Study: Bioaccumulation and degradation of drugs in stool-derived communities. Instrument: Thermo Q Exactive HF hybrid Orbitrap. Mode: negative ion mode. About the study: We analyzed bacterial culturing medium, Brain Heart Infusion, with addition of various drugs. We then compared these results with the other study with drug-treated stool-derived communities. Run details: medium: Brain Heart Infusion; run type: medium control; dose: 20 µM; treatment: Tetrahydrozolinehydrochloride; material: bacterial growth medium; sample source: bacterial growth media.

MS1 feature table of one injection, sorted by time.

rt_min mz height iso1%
1.43 406.162 3.5e5 27
1.43 313.141 3.1e5 -
1.43 227.093 3.0e5 -
1.43 215.973 3.0e5 -
1.43 142.050 2.8e5 -
1.43 338.110 2.6e5 -
1.43 426.244 2.3e5 -
1.43 303.083 2.0e5 -
1.43 165.066 1.9e5 -
1.43 418.163 1.5e5 -
1.43 263.063 1.4e5 -
1.43 295.103 1.3e5 -
1.43 216.051 2.4e5 -
1.43 436.184 2.3e5 -
1.43 225.146 2.3e5 -
1.43 213.088 2.0e5 -
1.43 255.099 1.4e5 -
1.44 61.987 6.8e5 -
1.44 159.046 5.5e5 -
1.44 361.126 1.6e5 -
1.44 275.095 1.4e5 -
1.44 270.060 1.4e5 -
1.45 367.162 2.7e5 -
1.45 96.008 1.8e5 -
1.45 336.130 1.5e5 -
1.45 314.115 1.1e6 30
1.45 270.099 2.9e5 -
1.46 257.078 2.5e5 -
1.46 274.130 1.5e5 -
1.46 99.044 1.4e5 -
1.46 248.078 1.3e5 -
1.47 156.041 6.6e5 -
1.47 201.088 5.6e5 -
1.47 232.975 2.2e5 -
1.47 199.061 2.1e5 -
1.47 182.057 1.8e5 -
1.47 311.169 1.6e5 -
1.47 358.199 1.4e5 -
1.47 344.146 1.2e5 -
1.47 411.225 6.1e5 24
1.47 246.065 1.7e5 -
1.47 391.136 1.6e5 -
1.47 126.066 1.5e5 -
1.47 158.050 1.4e5 -
1.47 193.036 1.4e5 -
1.48 247.044 3.1e5 -
1.48 203.082 2.4e5 -
1.48 298.105 2.1e5 -
1.48 157.061 1.8e5 -
1.49 211.091 7.1e5 16
1.49 388.188 2.4e5 -
1.49 259.094 2.0e5 -
1.49 198.077 1.9e5 -
1.50 125.046 9.3e5 -
1.50 246.088 5.4e5 -
1.50 369.130 2.2e5 -
1.50 201.038 1.3e5 -
1.50 316.107 3.6e5 -
1.50 218.026 1.7e5 -
1.50 256.838 1.7e5 -
1.50 183.041 1.6e5 -
1.51 248.033 4.7e5 -
1.51 346.115 4.7e5 -
1.51 258.062 4.0e5 -
1.51 152.035 2.4e5 -
1.51 300.073 2.2e5 -
1.51 296.042 1.4e5 -
1.52 68.995 1.2e6 -
1.52 133.079 6.4e5 -
1.52 454.183 5.4e5 22
1.52 182.996 5.0e5 -
1.52 326.050 4.5e5 -
1.52 250.030 1.6e5 -
1.52 119.034 7.6e5 -
1.53 263.071 1.1e6 -
1.53 310.120 4.4e5 22
1.53 248.023 4.2e5 -
1.53 333.083 2.6e5 -
1.53 209.066 1.8e5 -
1.53 179.034 1.7e5 -
1.54 130.087 1.3e6 -
1.54 176.082 2.8e5 -
1.54 245.045 1.6e5 -
1.54 362.092 1.3e5 -
1.54 305.216 1.2e5 -
1.55 189.033 9.7e5 -
1.55 196.072 5.4e5 -
1.55 270.066 4.1e5 -
1.55 222.974 4.0e5 -
1.55 184.043 2.7e5 -
1.55 291.200 1.8e5 -
1.55 230.050 1.6e5 -
1.56 424.176 6.6e5 19
1.56 113.006 3.1e5 -
1.56 376.181 2.5e5 -
1.56 155.046 1.7e5 -
1.56 87.022 1.5e5 -
1.56 329.097 1.3e5 -
1.57 200.056 4.2e5 -
1.57 214.108 3.3e5 -
1.57 277.184 2.3e5 -
1.57 232.939 1.6e5 -
1.57 430.220 1.6e5 -
1.57 172.061 1.2e6 -
1.57 264.088 2.2e5 -
1.57 342.027 1.4e5 -
1.57 204.993 1.3e5 -
1.58 215.103 7.4e5 -
1.58 302.092 4.7e5 -
1.58 128.071 4.1e5 -
1.58 500.225 2.3e5 -
1.58 270.110 1.5e5 -
1.58 257.005 1.3e5 -
1.58 332.099 1.3e5 -
1.59 127.000 2.7e5 -
1.59 224.104 2.0e5 -
1.59 321.109 3.6e5 -
1.59 414.188 3.0e5 -
1.59 470.160 2.9e5 -
1.59 261.079 2.4e5 -
1.59 505.198 1.4e5 -
1.59 260.970 1.3e5 -
1.60 247.063 1.1e6 -
1.60 101.024 7.8e5 -
1.60 236.056 6.7e5 -
1.60 246.067 3.0e5 -
1.60 187.022 2.2e5 -
1.60 292.997 2.0e5 -
1.60 364.146 2.0e5 -
1.60 174.023 1.9e5 -
1.60 357.079 1.5e5 -
1.60 371.146 1.4e5 -
1.60 155.011 1.3e5 -
1.61 61.987 9.0e5 -
1.61 239.077 8.1e5 10
1.61 129.019 8.0e5 -
1.61 218.960 7.9e5 -
1.61 177.022 7.6e5 -
1.61 362.149 4.8e5 -
1.61 233.028 4.2e5 -
1.61 389.168 3.8e5 -
1.61 112.963 3.6e5 -
1.61 147.026 2.9e5 -
1.61 257.114 2.0e5 -
1.61 263.104 2.0e5 -
1.61 261.060 1.8e5 -
1.61 73.029 1.6e5 -
1.61 381.116 1.4e5 -
1.61 138.019 1.4e5 -
1.62 160.061 9.6e5 7
1.62 393.134 9.0e5 15
1.62 191.002 4.3e5 -
1.62 446.215 3.4e5 -
1.62 181.017 2.9e5 -
1.62 478.186 2.7e5 42
1.62 88.011 2.6e5 -
1.62 347.146 2.3e5 -
1.62 383.144 2.3e5 -
1.62 410.134 2.2e5 -
1.62 522.177 1.8e5 -
1.62 403.172 1.8e5 -
1.62 80.964 1.5e5 -
1.62 653.353 1.5e5 -
1.62 254.089 6.5e5 -
1.62 402.189 1.9e5 -
1.62 437.241 1.8e5 -
1.62 621.327 1.5e5 -
1.62 139.006 1.4e5 -
1.62 336.042 1.4e5 -
1.62 242.175 1.4e5 -
1.62 460.231 1.4e5 -
1.63 268.105 4.2e5 -
1.63 440.166 4.0e5 22
1.63 341.043 3.5e5 -
1.63 175.061 2.4e5 -
1.63 189.040 2.4e5 -
1.63 314.136 2.1e5 -
1.63 461.087 2.0e5 -
1.63 217.054 2.0e5 -
1.63 437.124 1.8e5 -
1.63 183.077 1.6e5 -
1.63 294.120 1.5e5 -
1.63 313.032 1.4e5 -
1.63 395.035 1.3e5 -
1.63 198.132 1.3e5 -
1.63 277.096 1.1e6 19
1.63 325.081 7.5e5 -
1.63 469.230 7.3e5 24
1.63 188.056 6.5e5 -
1.63 285.055 5.0e5 -
1.63 119.011 4.8e5 -
1.63 505.229 3.2e5 -
1.63 107.035 2.7e5 -
1.63 327.078 2.5e5 -
1.63 457.231 2.5e5 -
1.63 527.182 2.1e5 -
1.63 239.015 1.6e5 -
1.63 224.005 1.5e5 -
1.64 68.995 1.2e6 -
1.64 60.279 7.4e5 -
